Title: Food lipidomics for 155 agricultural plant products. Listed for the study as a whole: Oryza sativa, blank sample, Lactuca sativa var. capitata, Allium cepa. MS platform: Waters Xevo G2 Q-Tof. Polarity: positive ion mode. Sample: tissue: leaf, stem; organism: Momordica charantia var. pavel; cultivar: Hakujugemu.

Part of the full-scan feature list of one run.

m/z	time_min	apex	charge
894.562	9.03	4.2e2	-
129.106	9.03	4.0e2	-
930.817	9.03	5.8e2	-
149.027	9.03	5.7e2	-
207.157	9.03	5.5e2	-
840.798	9.03	3.4e2	-
137.108	9.03	3.4e2	-
147.933	9.03	1.1e3	-
423.399	9.03	7.7e2	-
877.783	9.03	7.5e2	-
824.762	9.03	4.6e2	-
757.549	9.03	4.3e2	-
979.867	9.03	3.9e2	1
892.526	9.03	3.5e2	-
995.864	9.04	5.2e2	-
155.116	9.04	4.9e2	-
691.494	9.04	4.7e2	-
790.766	9.04	4.1e2	-
694.631	9.04	3.8e2	-
945.865	9.04	9.4e2	-
396.371	9.04	4.6e2	-
719.650	9.04	4.4e2	-
865.780	9.04	4.4e2	-
954.858	9.04	4.1e2	-
879.820	9.04	4.1e2	-
536.416	9.04	3.7e2	-
917.839	9.04	3.7e2	-
156.140	9.05	5.4e2	-
547.504	9.05	5.3e2	-
756.570	9.05	4.3e2	-
895.534	9.05	3.4e2	-
832.783	9.06	1.5e3	1
811.781	9.06	1.0e3	-
872.582	9.06	8.4e2	-
690.488	9.06	7.9e2	-
689.504	9.06	7.7e2	-
114.092	9.06	7.6e2	-
819.761	9.06	3.8e2	-
918.826	9.06	3.5e2	-
128.108	9.06	9.6e2	-
151.125	9.06	5.9e2	-
879.607	9.06	5.6e2	-
207.165	9.06	4.6e2	-
791.739	9.06	4.2e2	-
125.110	9.06	4.2e2	-
450.357	9.06	3.5e2	-
952.845	9.07	1.6e3	-
928.844	9.07	5.4e2	-
819.778	9.07	5.3e2	-
171.150	9.07	5.3e2	-
716.517	9.07	4.3e2	-
780.553	9.07	3.8e2	-
757.556	9.07	7.5e2	-
852.802	9.07	6.5e2	-
999.961	9.07	4.8e2	-
881.827	9.08	7.8e2	-
818.775	9.08	5.9e2	-
839.787	9.08	6.4e2	-
139.124	9.08	6.1e2	-
805.753	9.08	4.2e2	-
893.565	9.08	4.0e2	-
671.447	9.08	3.9e2	-
778.526	9.08	3.3e2	-
952.830	9.08	1.1e3	-
183.151	9.08	8.2e2	-
714.503	9.08	7.0e2	-
894.545	9.08	4.6e2	-
167.038	9.08	3.5e2	-
713.487	9.08	3.3e2	-
872.571	9.09	1.0e3	-
790.739	9.09	6.8e2	-
125.103	9.09	3.7e2	-
688.489	9.09	1.2e3	-
831.775	9.09	1.1e3	-
338.340	9.09	4.2e2	-
715.431	9.09	3.7e2	-
865.758	9.09	3.4e2	-
998.952	9.10	6.2e2	-
301.216	9.10	4.2e2	-
905.845	9.10	3.8e2	-
128.107	9.10	9.3e2	-
690.505	9.11	1.2e3	-
149.024	9.11	1.2e3	-
818.785	9.11	5.2e2	-
738.705	9.11	4.4e2	-
1022.894	9.11	1.1e3	-
147.931	9.11	9.3e2	-
864.789	9.11	7.7e2	-
695.459	9.11	4.5e2	-
188.959	9.11	9.7e2	-
880.809	9.11	4.2e2	-
757.528	9.11	4.1e2	-
905.819	9.11	3.6e2	-
1022.876	9.12	7.3e2	-
895.551	9.12	4.7e2	-
879.630	9.12	3.6e2	-
944.873	9.12	1.0e3	-
171.142	9.12	7.7e2	-
893.536	9.12	7.2e2	-
125.108	9.12	6.7e2	-
